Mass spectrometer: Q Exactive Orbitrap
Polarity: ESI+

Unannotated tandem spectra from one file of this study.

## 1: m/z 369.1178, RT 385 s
#1 89.039;11
#2 117.034;37
#3 134.036;3
#4 135.044;4
#5 145.028;87
#6 149.060;15
#7 177.055;100

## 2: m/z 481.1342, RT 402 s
#1 69.034;3
#2 85.029;8
#3 137.060;7
#4 141.054;3
#5 149.023;8
#6 151.039;100
#7 153.018;4
#8 163.039;3
#9 245.081;7
#10 273.075;10
#11 301.070;12
#12 319.081;3

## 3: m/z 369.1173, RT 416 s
#1 89.039;13
#2 117.034;40
#3 134.036;3
#4 135.044;3
#5 145.028;82
#6 149.060;17
#7 177.054;100

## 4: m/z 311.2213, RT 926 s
#1 55.055;18
#2 67.055;10
#3 69.071;14
#4 71.086;15
#5 79.055;8
#6 81.070;11
#7 83.086;6
#8 91.055;5
#9 93.070;7
#10 95.050;6
#11 97.102;6
#12 121.065;6
#13 209.117;8
#14 293.211;100
